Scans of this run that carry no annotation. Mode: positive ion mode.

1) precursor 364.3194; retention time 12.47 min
masses = [131.001,158.962,184.076,226.959,321.238,360.444,362.233,364.319]
heights = [6.97,9.16,9.16,9.56,11.35,4.58,4.78,100.00]

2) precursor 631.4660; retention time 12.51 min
masses = [266.172,277.054,327.228,328.232,329.237,353.353,589.467,629.429,629.470,631.462]
heights = [13.90,11.81,100.00,19.62,13.53,12.76,14.86,13.53,24.38,68.55]

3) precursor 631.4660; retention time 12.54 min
masses = [271.248,327.227,328.232,480.169,495.855,557.153,585.440,629.501,629.591,631.458]
heights = [11.57,44.78,21.45,11.19,11.96,12.71,11.57,14.79,10.63,100.00]

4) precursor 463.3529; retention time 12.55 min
masses = [144.965,172.107,213.086,225.047,327.227,350.307,393.204,399.177,439.149,463.348]
heights = [9.83,8.97,10.83,8.40,13.96,8.12,8.40,11.54,9.83,100.00]

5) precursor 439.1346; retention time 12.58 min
masses = [116.051,172.116,173.121,183.043,217.108,381.318,399.190,400.197,401.189,439.131]
heights = [21.19,100.00,29.44,10.19,10.19,10.84,79.59,29.30,19.25,16.66]

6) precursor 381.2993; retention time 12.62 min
masses = [119.087,143.991,186.982,213.086,227.055,229.177,232.919,247.031,301.297,381.296]
heights = [7.04,5.61,5.82,6.33,6.53,7.24,5.51,5.31,6.23,100.00]

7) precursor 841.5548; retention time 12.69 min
masses = [172.115,184.073,415.185,416.190,417.186,447.353,448.357,655.607,838.676,839.676]
heights = [29.52,82.57,83.45,27.56,20.70,100.00,51.22,14.16,20.04,25.93]

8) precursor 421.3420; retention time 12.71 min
masses = [172.115,184.069,204.088,254.247,310.308,318.008,382.074,383.067,400.085,421.338]
heights = [24.15,7.31,7.62,10.36,6.70,17.21,18.43,8.23,23.30,100.00]

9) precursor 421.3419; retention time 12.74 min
masses = [116.057,125.005,172.118,226.959,254.249,310.309,356.289,382.072,400.093,421.340]
heights = [3.83,3.83,6.21,4.30,4.76,5.75,4.63,12.36,4.69,100.00]

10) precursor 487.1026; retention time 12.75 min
masses = [116.053,134.995,156.139,157.142,187.154,231.106,425.154,445.351,479.371,485.376]
heights = [13.82,13.82,100.00,25.88,16.44,13.16,21.72,13.38,13.82,19.52]

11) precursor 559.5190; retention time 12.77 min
masses = [289.253,293.155,315.009,389.256,422.912,492.961,539.006,539.852,557.411,559.513]
heights = [21.70,24.91,28.83,22.42,20.64,19.57,21.00,18.86,22.06,100.00]

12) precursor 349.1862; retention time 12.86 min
masses = [123.117,134.067,135.103,137.021,184.075,264.268,303.152,343.285,343.778,349.186]
heights = [8.65,8.15,12.15,7.65,34.28,19.47,7.82,10.48,9.65,100.00]

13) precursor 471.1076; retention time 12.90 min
masses = [116.053,128.142,144.979,172.116,173.118,200.953,224.027,286.037,468.457,471.105]
heights = [16.37,5.31,4.24,31.42,5.18,7.02,4.68,9.48,7.65,100.00]

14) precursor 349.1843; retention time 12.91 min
masses = [126.973,167.997,184.075,217.202,264.268,269.004,273.258,315.256,329.029,349.183]
heights = [9.94,15.55,55.71,11.23,25.71,9.50,11.44,12.31,7.78,100.00]

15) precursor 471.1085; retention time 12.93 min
masses = [116.054,172.116,200.956,227.076,286.032,431.166,432.166,433.153,468.452,471.104]
heights = [23.54,55.22,14.92,27.54,15.70,58.01,34.30,20.92,14.61,100.00]

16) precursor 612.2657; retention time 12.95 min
masses = [116.053,172.116,173.119,204.086,236.058,238.052,277.197,283.264,557.165,610.587]
heights = [26.71,100.00,28.59,14.23,32.23,11.77,12.00,18.70,13.53,11.18]

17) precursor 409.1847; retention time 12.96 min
masses = [116.055,172.116,173.117,184.073,204.088,264.268,265.268]
heights = [7.47,100.00,6.70,18.44,23.50,11.85,4.15]

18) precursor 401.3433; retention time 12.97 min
masses = [109.100,127.095,133.103,145.106,171.120,198.226,314.747,368.995,384.340,401.340]
heights = [8.15,8.26,9.14,7.93,10.90,9.80,7.71,7.82,10.35,100.00]

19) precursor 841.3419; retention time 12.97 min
masses = [172.117,184.073,227.077,229.068,431.164,432.166,433.162,837.679,838.682,839.673]
heights = [10.79,42.19,27.47,11.44,100.00,23.55,24.46,13.34,12.23,12.36]

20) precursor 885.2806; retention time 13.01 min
masses = [116.053,172.115,286.036,288.033,471.102,472.106,473.102,474.106,475.098,476.102]
heights = [4.77,26.98,7.21,8.89,34.40,20.80,100.00,46.17,38.92,11.61]

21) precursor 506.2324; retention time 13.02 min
masses = [147.001,172.116,313.340,321.102,436.314,463.320,463.385,503.071,504.442,506.228]
heights = [15.27,18.82,12.76,12.98,13.60,12.76,12.34,14.86,100.00,41.43]

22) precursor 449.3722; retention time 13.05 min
masses = [167.994,168.998,169.988,173.083,245.226,283.226,447.290,447.309,447.391,449.370]
heights = [56.05,21.46,13.75,13.75,19.17,11.88,18.75,18.13,21.88,100.00]

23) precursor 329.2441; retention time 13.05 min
masses = [132.111,245.221,285.279,286.284,286.990,313.164,327.191,327.224,327.251,329.243]
heights = [10.41,8.62,14.18,36.82,9.16,8.98,10.77,9.34,9.52,100.00]

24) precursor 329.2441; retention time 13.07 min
masses = [123.117,145.099,149.133,261.141,268.269,286.279,307.153,327.147,327.346,329.241]
heights = [9.00,9.34,12.05,7.64,8.83,24.79,7.98,7.13,7.98,100.00]

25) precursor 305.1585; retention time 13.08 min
masses = [215.139,217.105,285.288,290.137,295.015,303.145,303.193,305.156]
heights = [7.88,7.37,7.17,5.05,4.24,5.96,4.85,100.00]

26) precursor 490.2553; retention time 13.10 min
masses = [147.115,150.130,173.996,334.115,361.102,449.335,487.120,488.421,488.504,490.252]
heights = [6.90,19.63,7.01,7.01,23.19,12.19,11.54,12.51,7.77,100.00]

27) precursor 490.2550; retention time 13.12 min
masses = [135.103,150.132,187.129,226.952,361.100,446.815,487.115,488.122,488.431,490.251]
heights = [17.26,31.18,13.23,31.62,25.12,14.58,26.68,27.12,24.89,100.00]

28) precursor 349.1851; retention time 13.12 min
masses = [121.107,150.123,164.140,175.957,181.108,265.951,338.189,347.178,347.293,349.182]
heights = [8.42,8.58,12.71,10.72,8.42,8.91,8.58,11.72,8.91,100.00]

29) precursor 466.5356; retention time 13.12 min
masses = [129.990,242.287,263.100,377.297,378.293,413.791,429.239,464.075,464.422,466.533]
heights = [10.16,20.48,9.64,17.55,15.32,10.16,9.64,16.53,13.77,100.00]

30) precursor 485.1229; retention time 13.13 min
masses = [116.054,142.164,172.114,271.120,275.126,330.319,482.470,482.560,483.368,485.120]
heights = [19.12,11.91,14.73,12.23,10.82,10.35,23.51,15.52,25.39,100.00]

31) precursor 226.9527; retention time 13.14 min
masses = [98.962,126.976,132.947,151.149,158.972,167.181,184.201,184.987,210.122,211.133]
heights = [78.89,78.89,77.49,91.59,87.34,73.28,74.68,94.39,100.00,83.14]

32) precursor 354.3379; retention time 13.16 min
masses = [113.080,184.070,185.085,271.130,295.282,313.303,331.303,352.288,352.352,354.336]
heights = [5.40,10.41,5.11,5.21,4.92,9.64,8.87,4.63,10.22,100.00]

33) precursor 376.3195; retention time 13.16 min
masses = [106.949,107.050,177.088,238.913,245.224,308.889,328.242,355.132,374.339,376.318]
heights = [9.19,9.88,9.70,7.97,8.32,8.49,7.28,8.15,13.17,100.00]

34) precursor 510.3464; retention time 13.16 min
masses = [137.130,158.967,172.113,173.078,446.313,471.357,508.390,508.484,508.580,510.342]
heights = [7.62,7.40,10.81,7.51,8.87,10.35,15.14,11.15,100.00,22.30]

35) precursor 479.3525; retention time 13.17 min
masses = [158.972,172.115,268.030,276.150,439.131,459.316,476.432,477.332,477.391,479.351]
heights = [15.99,24.37,16.25,16.25,22.58,27.66,44.17,73.10,17.26,100.00]

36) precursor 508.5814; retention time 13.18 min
masses = [199.131,200.107,284.158,297.238,471.089,471.482,505.423,506.473,506.559,508.579]
heights = [7.89,8.29,7.49,8.02,7.62,9.76,18.44,25.39,8.69,100.00]

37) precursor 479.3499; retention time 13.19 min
masses = [199.145,211.100,217.108,439.302,440.141,459.331,476.414,477.329,477.428,479.348]
heights = [16.88,27.71,29.54,17.68,18.20,23.49,20.58,100.00,28.76,89.70]

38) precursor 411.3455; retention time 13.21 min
masses = [124.996,184.076,216.923,218.921,246.128,296.905,364.881,390.289,399.249,411.345]
heights = [10.49,16.06,12.63,10.92,10.06,13.49,15.84,12.85,11.57,100.00]

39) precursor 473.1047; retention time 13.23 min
masses = [116.053,135.003,172.115,175.118,200.952,270.977,471.105,471.332,471.405,473.101]
heights = [28.74,20.76,40.92,14.17,18.96,36.72,100.00,18.36,27.34,91.60]

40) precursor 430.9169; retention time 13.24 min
masses = [158.967,172.115,194.996,208.900,226.950,264.146,311.289,360.323,391.301,393.296]
heights = [10.25,6.49,6.49,8.89,39.75,7.29,6.38,9.56,6.84,100.00]

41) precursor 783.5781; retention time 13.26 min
masses = [184.073,301.140,393.297,394.300,395.304,413.265,414.270]
heights = [5.11,5.71,100.00,23.18,3.29,43.82,12.67]

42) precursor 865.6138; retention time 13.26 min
masses = [393.296,394.301,395.304,413.262,477.335,494.563,495.300,496.302,497.310,863.552]
heights = [71.48,15.59,7.64,3.71,3.85,5.05,100.00,43.70,9.58,3.39]

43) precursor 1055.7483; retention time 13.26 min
masses = [393.298,394.296,395.302,474.941,685.434,686.434,687.442,777.586,823.676,1055.742]
heights = [98.00,25.51,13.09,7.48,100.00,50.15,24.54,14.09,7.81,22.11]

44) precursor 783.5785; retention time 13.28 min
masses = [122.096,146.983,184.073,360.326,393.297,394.302,413.261,414.272,780.540,781.553]
heights = [25.34,24.16,100.00,16.24,91.89,18.21,42.77,27.93,23.56,46.53]

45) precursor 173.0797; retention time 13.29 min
masses = [132.074,132.981,135.098,147.093,159.092,159.097,170.093,171.096,173.079]
heights = [10.33,12.78,7.88,12.43,10.68,9.81,8.93,7.01,100.00]

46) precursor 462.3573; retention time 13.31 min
masses = [136.116,158.963,166.082,200.975,226.962,256.973,359.314,460.327,460.382,462.354]
heights = [4.47,3.35,4.27,3.88,4.53,3.88,4.21,5.32,5.26,100.00]

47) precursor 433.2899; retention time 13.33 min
masses = [150.037,177.049,178.054,184.076,195.058,226.950,283.265,393.295,431.358,433.289]
heights = [11.61,29.93,9.58,12.46,32.57,34.74,14.86,10.30,12.94,100.00]

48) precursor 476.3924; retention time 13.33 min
masses = [135.004,221.227,226.943,270.976,311.313,436.310,473.242,474.103,474.396,476.391]
heights = [29.26,14.29,15.43,29.26,36.86,14.97,40.33,22.58,17.05,100.00]

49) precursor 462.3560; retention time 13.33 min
masses = [134.999,150.128,151.131,189.007,200.954,389.330,393.220,460.343,460.393,462.352]
heights = [10.63,100.00,22.40,13.12,20.81,13.57,11.77,22.17,11.77,30.54]

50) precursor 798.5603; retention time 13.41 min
masses = [136.113,137.115,150.128,184.073]
heights = [100.00,12.89,5.79,14.18]

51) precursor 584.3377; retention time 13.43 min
masses = [156.139,172.116,174.108,455.182,456.184,538.514,539.527,582.406,582.503,584.334]
heights = [36.23,16.09,18.44,16.20,11.25,12.82,10.91,15.75,15.75,100.00]

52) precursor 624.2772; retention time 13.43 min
masses = [150.129,212.909,331.951,393.973,455.983,477.992,540.007,558.012,621.620,622.031]
heights = [10.43,7.15,7.21,18.42,7.98,8.24,15.32,8.63,9.66,100.00]

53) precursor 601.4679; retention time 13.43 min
masses = [135.008,150.127,219.184,273.189,319.229,326.891,398.939,557.394,599.480,601.462]
heights = [18.95,34.81,18.66,17.27,18.95,16.99,16.71,18.95,54.05,100.00]

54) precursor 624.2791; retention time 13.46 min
masses = [150.129,291.939,331.951,351.963,393.965,477.980,540.004,622.027,622.522,622.609]
heights = [11.57,7.15,6.37,6.26,5.89,6.37,14.83,100.00,6.21,6.41]

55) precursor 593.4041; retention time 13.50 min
masses = [136.114,150.126,173.079,395.892,481.280,555.448,590.550,591.403,591.490,593.400]
heights = [27.44,17.83,22.63,10.54,16.89,11.01,17.21,11.32,20.00,100.00]

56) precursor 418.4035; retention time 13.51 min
masses = [149.026,150.026,167.036,184.074,209.134,216.917,362.911,379.298,416.218,418.401]
heights = [7.14,7.14,8.43,8.43,8.30,8.30,7.14,8.30,7.65,100.00]

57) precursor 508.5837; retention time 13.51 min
masses = [97.100,171.003,243.941,307.209,439.279,441.298,468.363,506.473,506.558,508.581]
heights = [5.33,6.09,8.12,5.41,7.53,21.24,5.16,15.06,6.18,100.00]

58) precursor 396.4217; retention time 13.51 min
masses = [125.003,135.004,158.959,184.076,264.275,265.273,284.292,340.345,394.201,396.419]
heights = [9.94,7.92,8.94,22.47,9.37,8.64,15.42,8.36,8.36,100.00]

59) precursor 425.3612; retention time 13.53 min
masses = [134.999,183.119,184.931,215.186,222.971,287.962,382.143,383.354,408.371,425.361]
heights = [9.56,12.95,10.16,9.56,10.16,9.76,11.55,10.16,11.55,100.00]

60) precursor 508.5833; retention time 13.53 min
masses = [150.138,226.225,381.330,439.237,441.297,442.310,464.394,465.342,506.466,508.581]
heights = [4.89,5.18,8.96,4.96,15.86,6.37,6.52,6.74,15.04,100.00]

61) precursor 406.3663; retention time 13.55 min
masses = [124.998,135.003,184.073,184.893,195.132,264.269,270.979,329.263,398.836,406.365]
heights = [5.87,4.91,28.61,4.24,5.28,22.16,6.47,4.16,4.61,100.00]

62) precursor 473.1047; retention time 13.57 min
masses = [116.053,135.000,172.115,173.114,200.954,270.976,430.328,471.103,471.327,473.103]
heights = [55.62,9.75,63.48,14.12,10.09,32.96,8.52,80.18,9.98,100.00]

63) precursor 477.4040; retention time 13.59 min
masses = [184.890,216.924,270.975,281.104,430.390,474.401,475.102,475.325,475.382,477.402]
heights = [6.85,6.49,6.73,7.20,6.96,14.88,9.09,18.77,9.33,100.00]

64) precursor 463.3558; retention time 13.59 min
masses = [149.025,223.075,241.258,242.284,295.296,297.300,318.178,393.224,461.339,463.353]
heights = [10.94,5.51,5.24,13.83,5.79,6.87,5.43,5.79,28.76,100.00]

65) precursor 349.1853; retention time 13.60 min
masses = [181.099,221.121,236.927,256.262,305.979,347.155,347.289,349.183]
heights = [5.34,8.41,6.01,6.81,7.07,6.94,4.67,100.00]

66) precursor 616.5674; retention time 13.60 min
masses = [150.128,164.140,249.154,264.266,573.487,613.489,613.559,614.497,614.561,616.562]
heights = [39.09,12.62,12.12,11.09,14.33,10.07,16.38,10.75,15.19,100.00]

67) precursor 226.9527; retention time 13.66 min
masses = [111.118,126.969,139.984,144.962,145.956,167.178,168.144,184.206,212.094,225.203]
heights = [76.86,70.76,51.23,68.30,100.00,54.87,67.08,74.40,51.23,52.45]

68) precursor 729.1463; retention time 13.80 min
masses = [150.129,589.550,590.559,706.146,706.479,706.816,707.144,726.538,727.458,727.542]
heights = [41.21,30.62,17.57,100.00,83.64,66.94,45.53,22.99,18.68,25.42]

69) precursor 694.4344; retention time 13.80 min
masses = [150.129,151.128,157.123,342.099,424.140,425.143,426.142,505.336,692.599,694.430]
heights = [31.23,12.95,11.50,10.89,100.00,37.40,17.43,11.38,19.01,83.79]

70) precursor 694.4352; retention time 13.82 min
masses = [150.129,247.826,279.202,396.142,409.267,424.140,426.137,438.284,692.611,694.435]
heights = [19.17,16.55,14.65,16.31,18.69,100.00,14.28,19.64,25.00,78.56]

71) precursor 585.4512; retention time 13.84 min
masses = [150.127,203.173,215.175,369.069,543.462,555.347,582.601,583.484,583.588,585.455]
heights = [61.91,16.16,15.01,18.48,14.09,15.48,17.55,66.99,14.32,100.00]

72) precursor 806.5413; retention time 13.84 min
masses = [150.126,151.132,184.074,217.100,218.110,488.342,738.549,739.550,804.528,804.650]
heights = [24.72,11.41,25.05,12.84,13.64,11.10,100.00,40.72,13.78,13.94]

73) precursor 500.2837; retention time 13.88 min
masses = [158.964,226.953,310.311,311.308,312.334,459.330,461.338,483.389,498.512,500.284]
heights = [3.67,10.92,23.25,5.23,4.75,4.42,6.07,2.97,7.86,100.00]

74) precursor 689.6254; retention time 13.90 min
masses = [150.129,151.130,226.952,456.324,619.526,620.522,687.141,687.491,687.787,689.622]
heights = [65.88,29.24,28.99,25.31,73.21,30.72,47.17,31.20,31.70,100.00]

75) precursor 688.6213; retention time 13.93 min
masses = [150.128,270.980,447.300,617.566,619.523,620.532,685.515,686.545,686.806,688.621]
heights = [59.77,14.07,14.07,11.93,32.32,27.00,16.24,23.13,22.84,100.00]

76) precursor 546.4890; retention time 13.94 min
masses = [135.106,150.127,211.243,235.240,329.986,526.471,543.464,544.384,544.484,546.485]
heights = [13.56,22.96,11.76,12.30,13.93,10.85,14.10,12.48,43.41,100.00]

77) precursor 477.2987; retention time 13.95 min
masses = [219.210,271.983,310.312,311.315,435.288,439.124,474.465,475.331,475.411,477.293]
heights = [16.19,15.06,100.00,26.12,16.03,18.10,17.31,24.04,16.19,33.81]

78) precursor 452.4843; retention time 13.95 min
masses = [135.029,136.118,137.875,228.232,257.267,280.207,422.356,450.371,450.399,452.484]
heights = [7.71,9.90,7.20,12.72,8.36,7.71,7.07,10.54,14.01,100.00]

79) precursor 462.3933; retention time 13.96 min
masses = [131.060,132.988,141.050,177.045,195.055,200.961,419.078,459.425,460.415,462.398]
heights = [21.56,25.27,23.43,23.05,35.33,31.98,25.27,32.35,40.53,100.00]

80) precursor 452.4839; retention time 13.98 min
masses = [118.972,135.007,226.956,236.930,256.264,257.229,284.242,450.378,450.411,452.481]
heights = [13.79,14.40,11.77,11.77,14.40,10.55,11.97,22.72,15.61,100.00]

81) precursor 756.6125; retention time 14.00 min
masses = [150.127,184.074,445.267,619.526,688.616,689.621,690.612,712.368,754.567,754.726]
heights = [43.24,13.93,10.04,11.51,100.00,24.37,12.59,13.26,18.87,10.44]

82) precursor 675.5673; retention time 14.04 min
masses = [150.128,151.125,189.134,633.507,672.536,673.547,673.571,673.584,673.659,675.566]
heights = [33.74,14.45,16.87,16.87,15.66,27.71,19.03,28.91,20.00,100.00]

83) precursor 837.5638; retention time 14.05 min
masses = [150.128,184.075,653.597,776.589,794.472,795.470,796.460,797.464,835.664,837.568]
heights = [100.00,63.43,48.97,52.20,70.80,53.08,48.68,47.78,95.26,80.52]

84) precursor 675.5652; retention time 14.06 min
masses = [128.059,150.128,226.950,282.276,394.294,672.491,672.539,672.643,673.568,675.563]
heights = [12.83,71.14,14.26,19.43,23.17,14.44,16.39,20.50,14.26,100.00]

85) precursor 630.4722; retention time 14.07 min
masses = [101.046,150.128,151.131,285.173,421.314,627.453,627.557,628.448,628.569,630.471]
heights = [14.23,60.79,21.81,13.87,14.60,13.12,21.63,29.20,13.49,100.00]

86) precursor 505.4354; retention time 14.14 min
masses = [150.133,256.262,284.294,310.311,461.335,463.362,465.379,503.343,503.441,505.432]
heights = [3.85,15.31,5.70,11.05,3.75,3.75,4.57,4.62,8.69,100.00]

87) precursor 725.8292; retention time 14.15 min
masses = [150.126,685.429,706.149,706.483,706.816,707.159,721.607,723.484,723.526,725.828]
heights = [57.62,27.47,71.53,100.00,46.63,16.60,17.33,15.01,14.77,35.28]

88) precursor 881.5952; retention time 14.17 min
masses = [120.084,150.129,216.920,226.953,270.977,467.546,877.628,878.635,879.690,881.601]
heights = [20.70,100.00,28.76,41.67,20.43,18.82,22.58,19.09,19.09,56.98]

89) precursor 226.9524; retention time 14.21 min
masses = [97.102,142.161,161.019,167.178,183.098,184.093,184.206,197.106,200.107,225.137]
heights = [82.80,96.86,56.23,90.63,89.03,43.74,62.51,100.00,68.74,70.29]

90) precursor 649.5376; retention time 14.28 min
masses = [136.111,150.126,264.266,282.278,323.247,607.491,646.605,647.461,647.511,649.537]
heights = [10.78,10.09,14.83,12.85,13.06,9.10,8.91,8.61,15.53,100.00]

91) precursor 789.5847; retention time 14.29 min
masses = [150.127,184.076,217.103,232.176,731.554,749.590,751.594,787.590,787.650,789.588]
heights = [53.27,14.78,12.56,12.56,25.44,12.24,12.40,13.04,20.19,100.00]

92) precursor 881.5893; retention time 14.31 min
masses = [150.129,217.107,226.949,270.977,814.882,824.060,877.613,878.675,879.690,881.594]
heights = [72.27,33.33,23.67,27.22,25.95,18.84,23.16,18.84,26.72,100.00]

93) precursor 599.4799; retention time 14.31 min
masses = [150.127,151.133,172.111,196.110,310.304,557.456,596.450,597.460,597.507,599.477]
heights = [100.00,29.22,26.27,24.13,24.40,26.00,39.94,48.00,69.73,61.13]

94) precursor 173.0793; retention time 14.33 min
masses = [120.080,135.106,148.976,150.971,156.075,158.102,160.119,173.078]
heights = [8.24,7.59,11.46,5.53,6.56,11.46,8.50,100.00]

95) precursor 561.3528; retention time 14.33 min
masses = [149.135,150.127,151.131,310.311,372.233,374.231,558.500,559.376,559.435,561.349]
heights = [16.33,33.86,23.99,35.28,43.55,14.32,41.72,34.67,32.06,100.00]

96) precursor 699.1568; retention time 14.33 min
masses = [150.129,151.130,217.105,226.953,267.175,363.913,430.915,554.381,632.576,697.638]
heights = [100.00,18.38,24.69,32.93,17.33,21.89,18.91,18.91,20.50,25.73]

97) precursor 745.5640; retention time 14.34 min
masses = [135.001,150.128,172.116,175.121,270.974,705.590,725.836,726.825,743.640,745.555]
heights = [29.08,82.32,31.45,12.79,19.91,14.54,17.07,15.80,30.18,100.00]

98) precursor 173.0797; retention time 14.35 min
masses = [121.087,129.043,134.094,135.104,150.977,159.090,159.110,160.093,160.976,173.078]
heights = [13.29,10.98,7.51,8.86,9.06,8.09,6.74,10.60,6.74,100.00]

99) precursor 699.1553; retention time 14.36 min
masses = [150.127,151.129,217.103,226.949,235.160,267.179,302.210,305.867,409.270,566.881]
heights = [100.00,34.35,44.09,19.14,20.34,31.45,21.19,31.27,22.05,18.46]

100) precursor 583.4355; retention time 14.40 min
masses = [150.127,187.073,282.279,283.297,483.345,484.356,580.581,581.352,581.585,583.432]
heights = [27.64,10.14,12.55,9.50,9.89,9.63,9.50,13.31,10.27,100.00]

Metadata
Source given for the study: mixed oral bacterial isolates
MS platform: maXis
Run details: material: biofilm extract
Project: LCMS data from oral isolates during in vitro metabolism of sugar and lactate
